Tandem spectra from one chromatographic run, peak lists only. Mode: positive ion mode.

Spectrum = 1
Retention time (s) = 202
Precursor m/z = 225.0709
#Mass | I(rel)
179.0605 | 100
207.0568 | 44
180.0632 | 17
208.0632 | 12
197.0703 | 10
152.0504 | 9
181.0774 | 4
185.0781 | 3
//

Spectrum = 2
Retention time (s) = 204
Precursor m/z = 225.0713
#Mass | I(rel)
179.0605 | 100
207.0560 | 27
180.0633 | 17
152.0526 | 8
153.0463 | 5
159.0709 | 5
208.0620 | 4
171.0545 | 4
197.0813 | 3
//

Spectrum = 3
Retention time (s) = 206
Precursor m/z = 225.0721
#Mass | I(rel)
179.0623 | 100
207.0568 | 39
180.0631 | 14
152.0514 | 8
208.0588 | 5
171.0562 | 4
197.0745 | 4
153.0496 | 4
170.0616 | 3
//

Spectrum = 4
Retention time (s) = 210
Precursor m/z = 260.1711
#Mass | I(rel)
175.0619 | 100
147.0695 | 36
159.0698 | 34
188.0719 | 33
176.0684 | 19
146.0606 | 14
186.0871 | 13
172.0758 | 12
160.0669 | 9
130.0629 | 7
189.0707 | 7
162.0548 | 6
158.0623 | 6
258.1564 | 6
//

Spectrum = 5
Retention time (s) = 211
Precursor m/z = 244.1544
#Mass | I(rel)
159.0691 | 100
172.0758 | 50
184.0730 | 28
212.1167 | 19
161.0780 | 18
155.0683 | 14
160.0721 | 14
173.0829 | 12
199.0950 | 11
239.1116 | 11
182.0905 | 10
147.0630 | 10
186.0542 | 10
176.0730 | 8
//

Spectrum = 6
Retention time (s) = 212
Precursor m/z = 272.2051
#Mass | I(rel)
272.2025 | 100
184.0740 | 42
159.0667 | 34
172.0796 | 32
270.1876 | 28
185.0791 | 22
173.0865 | 10
158.0833 | 10
146.0602 | 8
181.0774 | 8
165.0746 | 8
180.1095 | 7
188.0736 | 7
247.9842 | 6
//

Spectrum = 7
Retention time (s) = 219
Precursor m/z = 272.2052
#Mass | I(rel)
272.2025 | 100
270.1848 | 52
159.0711 | 51
172.0746 | 37
184.0766 | 34
185.0846 | 13
173.0826 | 13
160.0727 | 12
168.0827 | 10
158.0624 | 8
162.0500 | 8
167.0700 | 7
198.0921 | 7
130.0700 | 6
//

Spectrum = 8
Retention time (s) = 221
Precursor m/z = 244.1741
#Mass | I(rel)
159.0692 | 100
172.0773 | 78
185.0828 | 26
184.0750 | 16
242.1561 | 16
175.0599 | 15
160.0687 | 13
173.0930 | 13
161.0293 | 11
144.0791 | 9
174.0589 | 9
186.0937 | 8
183.0806 | 7
199.0990 | 6
//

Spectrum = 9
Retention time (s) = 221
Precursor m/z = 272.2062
#Mass | I(rel)
270.1847 | 100
159.0677 | 100
184.0766 | 75
172.0766 | 53
185.0817 | 36
186.0891 | 31
173.0805 | 29
175.0638 | 18
188.0781 | 16
95.0865 | 14
160.0716 | 14
155.0760 | 13
168.0765 | 13
226.1156 | 13
//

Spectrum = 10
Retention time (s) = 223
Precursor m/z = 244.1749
#Mass | I(rel)
159.0697 | 100
172.0764 | 26
242.1567 | 16
184.0765 | 12
160.0726 | 9
173.0820 | 8
130.0688 | 6
175.0611 | 4
168.0830 | 4
158.0529 | 3
92.0608 | 3
200.1032 | 3
188.0780 | 3
202.0826 | 3
//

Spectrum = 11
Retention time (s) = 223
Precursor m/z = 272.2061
#Mass | I(rel)
270.1857 | 100
159.0693 | 79
172.0735 | 53
184.0766 | 51
160.0720 | 22
198.0844 | 19
186.0859 | 17
185.0808 | 16
188.0730 | 13
168.0748 | 12
175.0568 | 11
119.0750 | 10
177.0342 | 8
146.9546 | 8
//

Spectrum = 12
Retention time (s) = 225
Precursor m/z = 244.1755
#Mass | I(rel)
159.0680 | 100
172.0773 | 30
184.0752 | 23
185.0825 | 11
242.1540 | 10
130.0649 | 7
160.0729 | 6
186.0826 | 5
158.0669 | 4
173.0791 | 4
177.0387 | 3
161.0738 | 3
//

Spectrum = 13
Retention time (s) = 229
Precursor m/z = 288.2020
#Mass | I(rel)
270.1859 | 100
159.0667 | 54
175.0611 | 42
271.1895 | 30
286.1816 | 28
198.0861 | 27
184.0750 | 26
185.0859 | 20
160.0719 | 17
187.1004 | 11
172.0688 | 10
199.0949 | 9
200.1066 | 9
173.0821 | 9
//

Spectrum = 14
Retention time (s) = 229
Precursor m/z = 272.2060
#Mass | I(rel)
184.0767 | 100
159.0682 | 95
270.1854 | 95
172.0791 | 59
185.0823 | 52
168.0821 | 24
186.0905 | 23
198.0953 | 19
175.0674 | 18
199.1758 | 15
256.1393 | 14
160.0684 | 13
105.0412 | 12
145.0525 | 12
//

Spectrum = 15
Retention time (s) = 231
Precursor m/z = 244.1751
#Mass | I(rel)
159.0680 | 100
172.0753 | 31
242.1539 | 23
184.0761 | 21
160.0702 | 19
173.0789 | 12
186.0799 | 8
175.0591 | 7
158.0619 | 6
146.0566 | 6
185.0819 | 5
168.0800 | 4
230.8071 | 4
105.0353 | 4
//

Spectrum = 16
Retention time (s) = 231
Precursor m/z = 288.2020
#Mass | I(rel)
270.1859 | 100
288.1989 | 45
159.0680 | 34
271.1877 | 19
172.0735 | 18
286.1805 | 17
184.0763 | 14
198.0922 | 13
160.0765 | 9
175.0621 | 7
158.0606 | 6
173.0847 | 6
200.1087 | 5
272.1876 | 4
//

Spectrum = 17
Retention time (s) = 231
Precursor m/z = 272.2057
#Mass | I(rel)
270.1844 | 100
159.0670 | 80
184.0745 | 75
172.0759 | 70
185.0804 | 49
175.0651 | 30
173.0806 | 22
160.0770 | 20
198.0886 | 18
168.0816 | 12
186.0986 | 10
188.0594 | 8
200.1212 | 7
170.0571 | 7
//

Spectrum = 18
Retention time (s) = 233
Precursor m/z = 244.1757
#Mass | I(rel)
159.0697 | 100
172.0773 | 25
173.0858 | 17
185.0794 | 14
160.0714 | 13
242.1571 | 11
184.0786 | 10
158.0612 | 9
186.0919 | 7
93.0590 | 5
130.0668 | 4
174.0868 | 4
145.0523 | 4
188.0674 | 3
//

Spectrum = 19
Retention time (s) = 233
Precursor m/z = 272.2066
#Mass | I(rel)
159.0683 | 100
270.1844 | 96
172.0779 | 90
184.0759 | 88
173.0799 | 46
185.0844 | 43
186.0828 | 25
175.0641 | 25
158.0585 | 22
160.0766 | 15
199.0986 | 10
145.0523 | 9
87.0421 | 9
68.0155 | 8
//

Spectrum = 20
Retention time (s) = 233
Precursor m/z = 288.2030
#Mass | I(rel)
286.1783 | 100
159.0669 | 54
198.0938 | 42
174.0532 | 29
270.1938 | 27
175.0634 | 27
184.0669 | 27
160.0748 | 23
188.0684 | 23
131.0749 | 21
214.1167 | 20
147.0627 | 20
163.0599 | 19
186.0865 | 18
//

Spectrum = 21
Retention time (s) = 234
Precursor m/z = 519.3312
#Mass | I(rel)
260.1648 | 100
261.1704 | 18
173.0875 | 12
305.1220 | 10
258.1410 | 7
374.8874 | 6
242.1463 | 6
188.0641 | 5
270.1159 | 5
198.0886 | 5
266.1083 | 5
243.1491 | 4
262.1824 | 4
213.1106 | 4
//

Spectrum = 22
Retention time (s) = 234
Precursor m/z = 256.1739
#Mass | I(rel)
198.0921 | 100
159.0680 | 91
183.0652 | 87
184.0758 | 87
172.0749 | 70
186.0519 | 66
175.0610 | 65
212.1051 | 50
173.0765 | 38
196.0754 | 35
185.0886 | 20
199.0982 | 20
158.0565 | 20
162.0562 | 18
//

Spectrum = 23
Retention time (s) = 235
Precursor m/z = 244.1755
#Mass | I(rel)
159.0682 | 100
184.0762 | 48
242.1543 | 30
172.0773 | 28
160.0725 | 21
185.0811 | 20
173.0818 | 10
168.0784 | 7
198.0923 | 5
186.0787 | 4
156.0857 | 3
158.0558 | 3
//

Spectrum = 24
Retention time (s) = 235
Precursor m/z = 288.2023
#Mass | I(rel)
286.1809 | 100
159.0699 | 63
186.0858 | 44
175.0630 | 37
184.0730 | 37
198.0978 | 32
172.0759 | 31
188.0698 | 20
158.0625 | 20
270.1816 | 18
227.1424 | 11
240.1415 | 11
185.0794 | 11
199.0891 | 10
//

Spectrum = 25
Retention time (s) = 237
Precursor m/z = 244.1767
#Mass | I(rel)
159.0691 | 100
172.0766 | 35
160.0731 | 11
173.0828 | 6
184.0766 | 6
158.0598 | 5
//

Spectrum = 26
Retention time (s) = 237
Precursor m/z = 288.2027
#Mass | I(rel)
175.0645 | 100
159.0684 | 64
184.0725 | 49
286.1816 | 35
172.0766 | 28
188.0698 | 24
160.0751 | 23
202.0827 | 22
198.0887 | 20
146.0598 | 19
186.0900 | 19
162.0534 | 17
185.0777 | 17
189.0859 | 17
//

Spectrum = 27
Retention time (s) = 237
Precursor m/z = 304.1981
#Mass | I(rel)
286.1780 | 100
159.0619 | 20
176.0709 | 17
198.0888 | 13
130.0628 | 11
175.0555 | 11
287.1907 | 10
185.0783 | 8
145.0601 | 7
92.0535 | 7
158.0546 | 7
188.0731 | 6
199.0647 | 6
285.1529 | 6
//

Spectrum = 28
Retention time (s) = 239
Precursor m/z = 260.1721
#Mass | I(rel)
175.0635 | 100
159.0689 | 49
146.0599 | 21
147.0686 | 20
186.0912 | 20
172.0769 | 18
188.0719 | 17
176.0684 | 13
162.0558 | 9
158.0623 | 6
160.0714 | 5
189.0781 | 5
187.0921 | 3
//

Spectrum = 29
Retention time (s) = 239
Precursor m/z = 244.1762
#Mass | I(rel)
159.0683 | 100
172.0773 | 35
160.0765 | 18
186.0634 | 11
173.0824 | 9
130.0679 | 5
158.0669 | 5
179.1012 | 4
242.1469 | 4
203.0899 | 4
145.0555 | 3
184.0654 | 3
161.0836 | 3
189.0798 | 3
//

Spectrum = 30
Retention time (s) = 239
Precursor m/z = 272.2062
#Mass | I(rel)
159.0696 | 100
270.1862 | 96
184.0760 | 66
172.0744 | 62
185.0835 | 30
160.0758 | 21
168.0850 | 19
198.0906 | 16
173.0830 | 15
175.0641 | 15
186.0959 | 13
130.0714 | 12
158.0620 | 12
187.1008 | 8
//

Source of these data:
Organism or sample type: Pseudomonas aeruginosa
Mass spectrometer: microTOF LC
Sample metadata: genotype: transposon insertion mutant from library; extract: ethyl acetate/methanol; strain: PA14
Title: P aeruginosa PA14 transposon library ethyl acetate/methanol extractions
